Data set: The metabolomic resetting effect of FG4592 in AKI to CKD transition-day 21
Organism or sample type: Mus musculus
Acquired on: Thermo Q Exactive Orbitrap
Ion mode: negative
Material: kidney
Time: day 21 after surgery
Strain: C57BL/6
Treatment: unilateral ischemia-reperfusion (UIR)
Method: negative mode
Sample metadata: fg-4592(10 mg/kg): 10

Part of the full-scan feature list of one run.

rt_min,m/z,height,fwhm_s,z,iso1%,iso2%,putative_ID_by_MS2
9.26,89.023,1.7e6,2,-,-,-,
9.31,149.993,3.1e6,7,-,-,-,
9.31,89.023,1.5e6,3,-,-,-,
9.34,89.023,1.7e6,9,-,-,-,
9.34,112.984,7.0e5,3,-,-,-,
9.36,134.893,2.2e6,13,-,-,-,
9.37,130.086,1.3e6,29,-,-,-,C6H12NO2-
9.42,112.984,6.9e5,5,-,-,-,
9.43,149.993,3.1e6,4,-,-,-,
9.43,313.120,6.9e5,7,1,17,-,
9.45,130.086,1.2e6,4,-,-,-,
9.48,112.984,7.2e5,11,-,-,-,
9.49,136.890,7.0e5,48,-,-,-,
9.51,130.086,1.3e6,9,-,-,-,
9.53,226.994,2.7e6,6,1,8,1,
9.53,128.034,2.5e6,94,-,-,-,C5H6NO3-
9.53,134.893,2.3e6,4,-,-,-,
9.59,149.993,3.1e6,16,-,-,-,
9.59,134.893,2.3e6,4,-,-,-,
9.62,103.039,2.2e6,18,-,-,-,C4H7O3-
9.62,89.023,1.7e6,8,-,-,-,
9.67,134.893,2.2e6,2,-,-,-,
9.67,130.086,1.3e6,4,-,-,-,C6H12NO2-
9.72,130.086,1.3e6,2,-,-,-,C6H12NO2-
9.73,103.039,2.1e6,4,-,-,-,C4H7O3-
9.73,112.984,7.6e5,7,-,-,-,
9.76,134.893,2.1e6,6,-,-,-,
9.76,141.922,1.0e6,35,1,1,-,
9.77,103.039,2.1e6,6,-,-,-,C4H7O3-
9.77,112.984,7.2e5,3,-,-,-,
9.81,89.023,1.6e6,3,-,-,-,
9.81,130.086,1.3e6,7,-,-,-,
9.82,112.984,7.3e5,3,-,-,-,
9.87,149.993,3.0e6,5,-,-,-,
9.87,130.086,1.3e6,3,-,-,-,
9.87,144.044,9.2e5,3,-,-,-,
9.88,89.023,1.6e6,4,-,-,-,
9.88,112.984,7.4e5,12,-,-,-,
9.91,284.097,6.4e5,5,1,15,-,
9.92,103.039,2.1e6,5,-,-,-,
9.93,134.893,1.2e6,7,-,-,-,
9.94,149.993,3.0e6,3,-,-,-,
9.97,130.086,1.4e6,6,-,-,-,
10.03,130.086,1.3e6,3,-,-,-,C6H12NO2-
10.04,149.993,2.8e6,5,-,-,-,
10.04,134.893,8.9e5,3,-,-,-,
10.05,116.070,6.6e5,17,-,-,-,
10.07,149.993,2.9e6,2,-,-,-,
10.12,130.086,1.3e6,5,-,-,-,
10.15,116.070,6.4e5,3,-,-,-,
10.18,112.984,7.9e5,9,-,-,-,
10.19,134.893,1.9e6,3,-,-,-,
10.20,130.086,1.4e6,5,-,-,-,
10.20,112.984,8.4e5,4,-,-,-,
10.23,116.070,6.5e5,9,-,-,-,
10.24,130.086,1.5e6,3,-,-,-,
10.24,149.993,3.9e6,15,-,-,-,
10.24,128.034,2.5e6,15,1,7,-,C5H6NO3-
10.24,141.922,1.4e6,23,-,-,-,
10.24,350.040,1.1e6,33,1,15,10,
10.24,101.023,1.1e6,153,-,-,-,
10.24,136.890,8.4e5,7,-,-,-,
10.26,89.023,1.6e6,134,-,-,-,
10.26,323.021,1.2e6,33,-,-,-,
10.26,138.018,1.0e6,4,1,6,-,
10.29,287.045,1.4e6,26,-,-,-,
10.29,333.050,1.3e6,25,1,17,9,
10.30,134.893,2.9e6,6,-,-,-,
10.32,130.086,1.4e6,4,-,-,-,
10.34,130.086,1.4e6,5,-,-,-,
10.34,136.890,9.1e5,5,-,-,-,
10.34,112.984,7.9e5,10,-,-,-,
10.35,134.893,2.9e6,6,-,-,-,
10.35,141.922,1.3e6,6,-,-,-,
10.39,253.051,1.1e6,3,1,15,2,
10.43,141.922,1.2e6,3,-,-,-,
10.44,136.890,9.3e5,2,-,-,-,
10.47,116.070,7.3e5,9,-,-,-,
10.48,149.993,3.6e6,10,-,-,-,
10.49,141.922,1.2e6,2,-,-,-,
10.50,136.890,1.1e6,4,-,-,-,
10.53,136.890,1.1e6,2,-,-,-,
10.54,141.922,1.3e6,6,-,-,-,
10.54,112.984,7.7e5,5,-,-,-,
10.57,112.984,7.4e5,3,-,-,-,
10.60,116.070,7.2e5,5,-,-,-,
10.61,130.086,1.5e6,14,-,-,-,
10.62,134.893,3.6e6,14,-,-,-,
10.62,141.922,1.4e6,3,-,-,-,
10.62,136.890,1.1e6,9,-,-,-,
10.62,112.984,7.6e5,3,-,-,-,
10.63,209.085,1.5e6,5,1,9,5,
10.65,116.070,7.5e5,4,-,-,-,
10.69,141.922,1.4e6,5,-,-,-,
10.70,112.984,7.8e5,6,-,-,-,
10.74,136.890,1.2e6,3,-,-,-,
10.79,134.893,3.8e6,10,-,-,-,
10.80,141.922,1.5e6,5,1,9,-,
10.80,130.086,1.5e6,2,-,-,-,C6H12NO2-
10.80,112.984,8.1e5,8,-,-,-,
10.80,116.070,7.4e5,8,-,-,-,
10.80,128.034,2.5e6,44,-,-,-,C5H6NO3-
10.84,134.893,3.9e6,4,-,-,-,
10.84,136.890,1.2e6,5,-,-,-,
10.86,130.086,1.5e6,6,-,-,-,C6H12NO2-
10.88,134.893,4.1e6,5,-,-,-,
10.88,136.890,1.3e6,3,-,-,-,
10.88,134.046,6.4e5,6,-,-,-,
10.91,136.890,1.3e6,4,-,-,-,
10.91,112.984,7.8e5,3,-,-,-,
10.96,194.905,2.5e6,132,-,-,-,
10.96,112.984,8.1e5,6,-,-,-,
10.97,134.893,4.0e6,4,-,-,-,
11.00,116.070,7.2e5,3,-,-,-,
11.03,136.890,1.3e6,6,-,-,-,
11.06,149.993,4.1e6,34,-,-,-,
11.06,141.922,1.4e6,3,-,-,-,
11.07,116.070,7.3e5,3,-,-,-,
11.11,134.893,4.7e6,9,-,-,-,
11.11,136.890,1.5e6,6,-,-,-,
11.11,112.984,8.6e5,5,-,-,-,
11.11,116.070,7.7e5,2,-,-,-,
11.11,141.922,1.7e6,5,-,-,-,
11.13,101.023,1.1e6,38,-,-,-,
11.17,141.922,1.6e6,3,1,11,-,
11.21,112.984,8.5e5,11,1,3,-,
11.21,134.046,6.5e5,5,-,-,-,
11.22,134.893,4.5e6,5,-,-,-,
11.23,293.176,9.5e5,9,-,-,-,
11.23,116.070,7.9e5,6,-,-,-,
11.30,255.073,5.4e6,34,1,4,7,
11.31,134.893,4.8e6,5,-,-,-,
11.31,136.890,1.6e6,5,-,-,-,
11.37,130.086,1.7e6,17,-,-,-,C6H12NO2-
11.39,112.984,7.4e5,3,-,-,-,
11.40,253.111,7.5e6,4,1,11,5,
11.41,116.070,7.9e5,12,-,-,-,
11.48,136.890,1.3e6,6,-,-,-,
11.49,130.086,1.7e6,11,-,-,-,C6H12NO2-
11.49,141.922,1.6e6,5,-,-,-,
11.49,116.070,8.1e5,3,-,-,-,
11.49,112.984,7.8e5,5,1,3,-,
11.51,134.893,5.1e6,8,-,-,-,
11.56,134.893,5.7e6,3,-,-,-,
11.56,136.890,1.9e6,6,-,-,-,
11.60,116.070,8.0e5,6,-,-,-,
11.61,141.922,1.8e6,8,-,-,-,
11.61,112.984,8.0e5,8,-,-,-,
11.62,134.893,5.4e6,3,-,-,-,
11.64,149.993,4.8e6,36,-,-,-,
11.65,130.086,1.8e6,4,-,-,-,
11.67,134.893,5.3e6,4,-,-,-,
11.69,112.984,7.8e5,12,-,-,-,
11.70,620.261,1.1e6,4,2,62,-,
11.75,149.993,5.6e6,6,-,-,-,
11.75,141.922,2.1e6,6,-,-,-,
11.75,135.893,7.4e5,28,-,-,-,
11.75,134.046,6.4e5,3,-,-,-,
11.77,134.893,6.2e6,6,-,-,-,
11.77,130.086,1.7e6,8,-,-,-,
11.79,116.070,8.7e5,14,-,-,-,
11.80,164.071,1.0e6,161,-,-,-,Phenylalanine; C9H11NO2 [M-H]-
11.81,128.034,2.6e6,51,-,-,-,C5H6NO3-
11.82,447.135,3.0e6,4,1,22,3,
11.91,141.922,2.3e6,8,-,-,-,
11.92,134.893,7.0e6,6,-,-,-,
11.92,149.993,6.4e6,9,-,-,-,
11.92,115.919,7.4e5,6,-,-,-,
11.92,134.046,6.5e5,8,-,-,-,C5H4N5-
11.96,136.890,2.3e6,19,-,-,-,
11.96,135.893,7.9e5,9,-,-,-,
12.00,149.993,6.5e6,10,-,-,-,
12.00,112.984,7.8e5,9,-,-,-,
12.01,134.046,6.8e5,7,-,-,-,
12.02,116.070,9.0e5,8,-,-,-,
12.04,141.922,2.5e6,9,-,-,-,
12.04,136.890,2.4e6,6,-,-,-,
12.04,101.023,1.2e6,103,-,-,-,
12.04,135.893,8.9e5,6,-,-,-,
12.05,130.086,1.8e6,15,-,-,-,C6H12NO2-
12.07,181.071,1.9e6,147,-,-,-,C6H14O6 [M-H]-
12.09,116.070,9.3e5,3,-,-,-,
12.09,130.086,2.0e6,9,-,-,-,
12.09,414.186,6.8e5,4,1,23,-,
12.10,134.893,7.6e6,12,-,-,-,
12.12,141.922,2.5e6,4,-,-,-,
12.14,128.034,2.6e6,18,-,-,-,
12.15,134.893,8.3e6,5,-,-,-,
12.15,149.993,7.4e6,5,-,-,-,
12.15,136.890,2.5e6,8,-,-,-,
12.15,115.919,1.0e6,15,-,-,-,
12.15,116.070,9.0e5,6,-,-,-,
12.15,112.984,8.0e5,9,-,-,-,
12.23,478.295,6.8e5,37,1,26,-,LPE 18:1; C23H46NO7P [M-H]-
12.28,134.893,9.6e6,10,-,-,-,
12.28,135.893,1.1e6,17,-,-,-,
12.34,112.984,7.6e5,13,-,-,-,
12.35,116.070,9.8e5,3,-,-,-,
12.36,134.046,6.5e5,4,-,-,-,
12.37,115.919,1.3e6,10,-,-,-,
12.38,277.145,1.3e7,5,1,18,2,
12.38,136.998,7.0e5,11,-,-,-,
12.40,103.039,1.9e6,24,-,-,-,C4H7O3-
12.41,128.034,2.5e6,63,-,-,-,
12.41,135.030,1.1e6,99,-,-,-,C5H3N4O-
12.44,136.890,3.0e6,17,-,-,-,
12.49,421.308,9.0e5,5,1,27,-,
12.51,239.129,6.9e5,7,1,14,-,C13H19O4-
12.51,135.893,1.1e6,16,-,-,-,
12.53,134.046,7.3e5,16,-,-,-,C5H4N5-
12.55,221.121,8.4e5,5,-,-,-,
12.55,297.047,7.5e5,4,-,-,-,
12.55,136.998,6.9e5,5,-,-,-,
12.63,267.114,8.5e5,3,-,-,-,
12.65,436.284,1.6e6,25,1,25,-,
12.65,360.985,7.8e5,7,1,10,-,
12.70,115.919,2.0e6,17,-,-,-,
12.70,136.998,7.4e5,8,-,-,-,
12.72,193.086,2.0e6,6,1,10,-,
12.72,116.070,1.1e6,23,-,-,-,
12.72,112.984,7.7e5,91,-,-,-,
12.77,115.919,2.1e6,8,-,-,-,
12.77,265.148,2.0e6,4,-,-,-,
12.77,297.153,1.1e6,10,1,18,5,
12.80,103.038,1.6e6,7,-,-,-,C4H7O3-
12.80,89.023,8.5e5,9,-,-,-,
12.83,540.331,2.1e7,15,1,29,5,
12.83,239.059,3.0e6,5,-,-,-,
12.83,619.290,2.6e6,6,1,32,-,LPI 20:4; C29H49O12P [M-H]-
12.83,544.269,1.5e6,6,1,34,-,C26H44NO9P [M-H]-
12.83,223.028,1.1e6,9,-,-,-,
12.83,480.310,7.6e5,19,1,29,-,
12.90,103.038,1.6e6,6,-,-,-,
12.92,619.290,3.1e6,6,1,34,7,
12.92,115.919,2.3e6,7,-,-,-,
12.92,568.269,7.2e5,6,1,28,-,
12.92,114.055,6.4e5,17,-,-,-,
12.95,136.890,2.4e6,19,-,-,-,
12.95,544.269,1.6e6,5,1,32,-,
12.95,89.023,8.5e5,5,-,-,-,
12.97,329.249,2.5e6,19,1,24,3,
12.97,103.038,1.7e6,12,-,-,-,
12.99,101.023,1.2e6,18,-,-,-,
13.04,279.197,6.3e6,6,1,20,-,FA 17:3;O; C17H28O3 [M-H]-
13.07,498.356,8.2e5,6,-,-,-,
13.09,555.273,9.1e6,11,1,30,-,LPG 22:6; C28H45O9P [M-H]-
13.09,311.169,4.8e6,9,1,17,4,
13.09,507.273,3.5e6,6,1,26,4,
13.09,571.289,1.9e6,5,-,-,-,
13.09,134.046,7.9e5,27,-,-,-,C5H4N5-
13.09,655.199,7.6e5,9,1,36,-,
13.12,531.273,2.6e6,6,1,28,-,
13.12,130.086,2.4e6,56,-,-,-,C6H12NO2-
13.12,111.019,2.1e6,292,-,-,-,
13.12,496.269,2.0e6,6,-,-,-,
13.12,114.055,7.6e5,16,-,-,-,
13.17,101.023,1.1e6,6,-,-,-,
13.17,309.174,9.2e5,6,-,-,-,
13.17,89.023,8.5e5,54,-,-,-,
13.17,522.284,6.9e5,4,-,-,-,C24H45NO9P-
13.17,207.138,6.4e5,12,1,17,-,
13.19,507.273,2.3e6,6,-,-,-,
13.19,267.114,1.2e6,5,-,-,-,
13.22,369.206,1.4e6,17,1,22,39,
13.25,667.466,1.9e6,14,1,52,21,
13.25,459.203,1.2e6,6,1,25,-,
13.27,379.234,4.6e7,20,1,24,6,
13.27,333.229,1.8e7,19,1,19,6,
13.27,395.244,4.2e6,9,-,-,-,
13.27,462.300,1.1e6,14,1,25,-,
13.30,423.327,4.7e6,47,1,32,-,
13.30,136.890,3.5e6,11,-,-,-,
13.30,191.107,2.5e6,20,1,13,-,
13.30,128.034,2.2e6,11,-,-,-,
13.33,405.090,1.4e6,10,1,24,17,
13.33,522.284,1.0e6,6,1,26,-,
13.33,359.084,7.3e5,11,1,25,12,
13.35,267.114,2.0e6,5,-,-,-,
13.35,353.201,8.4e5,6,-,-,-,
13.38,101.023,1.1e6,23,-,-,-,
13.38,531.318,7.1e5,5,-,-,-,
13.41,325.184,9.7e6,8,1,19,4,
13.41,566.347,5.5e6,11,1,25,-,
13.41,464.127,1.8e6,49,1,27,15,
13.43,483.273,2.4e6,4,1,28,-,
13.43,557.289,2.0e6,11,1,32,-,
13.43,99.924,8.8e5,54,-,-,-,
13.43,114.055,8.6e5,21,-,-,-,
13.43,117.927,8.3e5,66,1,10,-,
13.43,100.932,8.0e5,12,-,-,-,
13.45,134.893,2.9e7,17,-,-,-,
13.45,375.276,1.6e7,14,1,22,-,
13.45,429.195,1.2e7,9,1,28,3,
13.45,568.363,1.2e7,23,1,31,5,LPC 18:0; C26H54NO7P [M+HCOO]-
13.45,136.890,9.6e6,15,-,-,-,
13.45,116.927,8.0e6,51,-,-,-,
13.45,141.922,4.1e6,43,-,-,-,
13.45,437.108,3.5e6,14,1,26,43,
13.45,135.893,3.3e6,17,1,6,32,
13.45,365.247,3.1e6,9,1,20,56,
13.45,130.086,2.8e6,26,-,-,-,
13.45,293.180,2.5e6,4,-,-,-,
13.45,132.899,1.5e6,17,-,-,-,
13.45,116.070,1.4e6,49,-,-,-,
13.45,135.970,1.0e6,17,-,-,-,
13.45,427.201,6.5e5,9,1,18,-,
13.48,421.227,6.5e6,6,1,21,-,
13.48,115.919,4.4e6,10,-,-,-,
13.48,109.003,3.1e6,116,1,5,-,
13.48,144.922,1.2e6,15,-,-,-,
13.48,497.075,7.7e5,15,1,32,-,
13.48,515.085,7.6e5,15,1,31,50,
13.50,509.289,3.0e6,7,1,28,4,
13.55,459.203,1.4e7,4,1,29,5,
13.55,447.137,5.6e6,44,1,30,15,
13.55,401.131,2.3e6,44,1,30,-,
13.55,281.212,9.4e5,9,-,-,-,
13.58,653.302,7.4e6,6,1,36,8,
13.58,485.283,5.1e6,6,1,31,-,
13.58,559.305,1.6e6,6,1,31,8,
13.60,130.086,2.8e6,17,-,-,-,
13.60,355.265,1.3e6,14,1,29,-,
13.60,745.552,8.1e5,67,1,48,-,
13.65,116.070,1.4e6,9,-,-,-,
13.71,339.200,5.2e6,6,1,19,3,
13.73,653.302,7.2e6,6,1,40,-,
13.73,753.227,6.9e5,5,-,-,-,
13.76,599.321,2.7e7,6,1,29,6,
13.76,115.919,2.2e6,12,-,-,-,
13.76,507.103,6.9e5,44,1,38,-,
13.81,317.212,2.9e6,5,1,20,-,
13.81,121.998,6.7e5,40,-,-,-,
13.84,459.203,3.9e6,9,1,29,5,
13.84,359.296,1.6e6,19,1,30,-,
13.84,836.582,1.2e6,55,-,-,-,
13.84,135.893,9.6e5,11,-,-,-,
13.84,101.023,8.6e5,23,-,-,-,
13.86,305.249,1.1e7,11,1,22,3,
13.86,271.228,8.7e5,11,1,19,-,
13.89,524.300,1.7e7,8,1,26,5,
13.89,391.226,6.7e5,6,-,-,-,
13.91,149.993,1.4e7,93,1,6,1,
13.91,473.283,1.2e7,5,1,29,-,
13.91,524.279,5.0e6,5,-,-,-,
13.94,491.360,1.3e6,29,1,28,-,
13.94,369.159,1.2e6,31,-,-,-,
13.94,834.531,8.7e5,49,1,48,15,
13.94,837.586,6.6e5,49,-,-,-,
13.96,491.342,1.6e7,18,1,37,9,
13.96,500.279,8.0e6,5,-,-,-,
13.96,378.276,2.4e6,40,1,13,-,
13.96,480.310,1.5e6,9,1,25,-,
13.96,826.562,1.2e6,48,1,49,-,
13.96,802.562,7.0e5,60,1,52,28,
13.99,537.347,8.0e5,18,1,47,-,
13.99,850.562,7.1e5,58,1,60,-,
